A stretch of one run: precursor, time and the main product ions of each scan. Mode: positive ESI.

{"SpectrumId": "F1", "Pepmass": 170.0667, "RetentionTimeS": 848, "msms": [[66.0203, 12], [68.9837, 100], [84.9608, 3], [86.9935, 31], [110.0087, 18], [129.0387, 3]]}

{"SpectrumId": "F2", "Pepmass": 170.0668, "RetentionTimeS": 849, "msms": [[66.0212, 11], [68.9841, 100], [84.9605, 4], [86.9942, 30], [110.0107, 14], [128.0251, 2], [140.9211, 2]]}

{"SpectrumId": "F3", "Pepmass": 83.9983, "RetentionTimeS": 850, "msms": [[40.0211, 5], [41.0282, 8], [41.0408, 12], [42.0365, 34], [43.0561, 8], [56.9654, 3], [57.9359, 100], [73.9300, 6]]}

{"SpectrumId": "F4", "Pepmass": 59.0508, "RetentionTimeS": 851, "msms": [[41.0413, 7], [42.0124, 11], [42.8915, 3], [43.0204, 100], [59.0502, 7]]}

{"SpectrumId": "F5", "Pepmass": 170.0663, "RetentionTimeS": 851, "msms": [[55.9356, 2], [56.9665, 6], [66.0206, 24], [68.9840, 100], [71.9540, 9], [72.9346, 3], [84.9378, 3], [84.9609, 8], [86.9927, 35], [93.9744, 2], [96.9370, 18], [110.0086, 28]]}

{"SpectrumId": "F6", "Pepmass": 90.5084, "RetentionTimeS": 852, "msms": [[40.0200, 4], [41.0275, 6], [43.0196, 9], [55.9362, 7], [55.9843, 3], [56.9665, 9], [57.9357, 100], [71.9322, 3], [72.9367, 8], [73.9316, 6], [80.9398, 2], [81.9374, 16], [82.9360, 2], [83.9368, 16], [84.9478, 3], [85.9408, 3]]}

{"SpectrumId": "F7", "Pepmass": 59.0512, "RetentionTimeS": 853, "msms": [[42.0134, 15], [43.0210, 100], [53.0042, 3], [59.0501, 7]]}

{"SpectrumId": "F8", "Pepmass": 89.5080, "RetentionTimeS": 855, "msms": [[43.0214, 3], [55.9372, 32], [68.9969, 2], [71.9301, 3], [72.9392, 14], [81.9391, 100], [82.9419, 6], [82.9981, 6]]}

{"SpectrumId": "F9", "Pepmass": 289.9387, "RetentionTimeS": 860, "msms": [[72.9390, 9], [84.9620, 57], [112.9003, 29], [113.9064, 9], [145.8604, 15], [155.8973, 7], [156.8881, 74], [172.8620, 10], [174.8618, 7], [174.9010, 8], [186.8930, 9], [186.9052, 8], [203.8571, 10], [230.8895, 100], [231.8996, 5], [248.8598, 8], [248.9021, 5], [248.9135, 5]]}

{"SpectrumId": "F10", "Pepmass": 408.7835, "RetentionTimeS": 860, "msms": [[84.9594, 12], [101.0603, 11], [127.8887, 15], [143.8568, 16], [172.8600, 79], [215.7913, 33], [218.8640, 24], [244.7923, 17], [246.8064, 30], [260.9176, 17], [274.8002, 55], [274.8127, 36], [276.7823, 18], [288.7883, 15], [294.9190, 11], [318.7927, 100], [363.7886, 21], [408.7830, 17]]}

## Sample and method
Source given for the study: unidentified soil organisms
Mass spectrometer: TripleTOF 5600
Material: soil
Method: positive mode, TripleTOF 5600
Project: Nitrogen deposition soil samples
Keywords: untargeted soil metabolomics
